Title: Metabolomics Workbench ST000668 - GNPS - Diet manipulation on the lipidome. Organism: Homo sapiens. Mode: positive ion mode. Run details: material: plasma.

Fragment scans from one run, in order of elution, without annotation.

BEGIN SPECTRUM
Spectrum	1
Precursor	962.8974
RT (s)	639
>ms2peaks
	102.128;9%
	603.529;5%
	605.545;5%
	631.563;5%
	651.531;4%
	653.547;9%
	927.813;17%
	935.796;6%
	946.873;100%
	952.825;65%
	962.893;34%
END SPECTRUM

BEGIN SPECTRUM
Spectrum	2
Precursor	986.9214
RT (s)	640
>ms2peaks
	102.128;68%
	605.545;4%
	653.542;5%
	927.812;14%
	934.868;5%
	935.803;8%
	946.874;100%
	952.823;66%
	962.726;6%
	962.892;73%
END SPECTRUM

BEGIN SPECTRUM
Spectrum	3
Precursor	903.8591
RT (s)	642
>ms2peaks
	578.520;4%
	601.517;20%
	602.521;32%
	603.532;86%
	604.535;100%
	605.549;19%
	606.551;29%
	629.547;4%
	630.552;8%
	886.791;12%
END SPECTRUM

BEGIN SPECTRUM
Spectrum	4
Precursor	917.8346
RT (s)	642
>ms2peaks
	601.517;11%
	602.520;23%
	603.532;52%
	604.536;100%
	605.548;11%
	606.551;21%
	630.551;6%
	886.788;5%
	903.816;50%
	917.824;13%
END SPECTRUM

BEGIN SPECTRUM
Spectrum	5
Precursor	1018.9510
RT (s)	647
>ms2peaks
	369.351;26%
	370.354;15%
	671.572;100%
	1018.936;58%
END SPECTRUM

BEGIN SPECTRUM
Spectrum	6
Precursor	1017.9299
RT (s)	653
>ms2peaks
	369.351;15%
	577.515;6%
	579.530;6%
	605.547;7%
	878.813;8%
	883.768;100%
	1017.931;35%
END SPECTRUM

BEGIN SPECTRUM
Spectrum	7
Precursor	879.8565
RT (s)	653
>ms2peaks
	552.503;4%
	577.517;41%
	578.521;87%
	579.533;40%
	580.536;83%
	605.549;41%
	606.552;100%
END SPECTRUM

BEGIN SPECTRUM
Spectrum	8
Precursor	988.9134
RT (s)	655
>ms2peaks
	603.531;7%
	631.562;13%
	633.575;5%
	930.844;36%
	935.797;100%
	988.923;19%
END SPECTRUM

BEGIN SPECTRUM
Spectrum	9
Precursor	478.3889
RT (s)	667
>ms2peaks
	88.114;100%
	369.351;17%
	429.372;20%
	445.364;4%
	478.387;11%
END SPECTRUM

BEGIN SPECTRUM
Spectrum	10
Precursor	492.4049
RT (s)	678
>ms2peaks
	102.129;100%
	429.370;38%
	445.365;8%
	478.388;23%
	492.403;9%
END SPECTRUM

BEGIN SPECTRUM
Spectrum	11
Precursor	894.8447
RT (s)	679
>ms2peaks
	184.072;33%
	369.350;33%
	429.371;19%
	445.366;4%
	478.388;16%
	492.402;10%
	579.532;10%
	607.562;19%
	666.616;11%
	758.564;100%
	894.846;34%
END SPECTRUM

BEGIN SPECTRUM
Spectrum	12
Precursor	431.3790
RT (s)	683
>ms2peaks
	130.158;10%
	165.090;15%
	166.095;17%
	167.070;5%
	167.097;5%
	383.330;100%
	383.366;6%
	431.377;100%
END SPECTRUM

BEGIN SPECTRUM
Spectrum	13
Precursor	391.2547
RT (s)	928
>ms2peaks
	149.024;100%
	167.034;12%
	279.159;6%
END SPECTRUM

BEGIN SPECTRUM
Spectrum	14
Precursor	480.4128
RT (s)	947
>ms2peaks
	88.113;100%
	89.117;35%
	445.362;7%
	463.376;14%
END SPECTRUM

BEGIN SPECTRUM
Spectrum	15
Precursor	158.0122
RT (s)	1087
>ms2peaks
	56.967;81%
	56.974;53%
	57.941;14%
	71.954;42%
	98.975;91%
	116.984;60%
	134.994;78%
	140.005;22%
	140.075;65%
	140.116;65%
	140.126;72%
	143.072;29%
	153.015;15%
	158.012;100%
END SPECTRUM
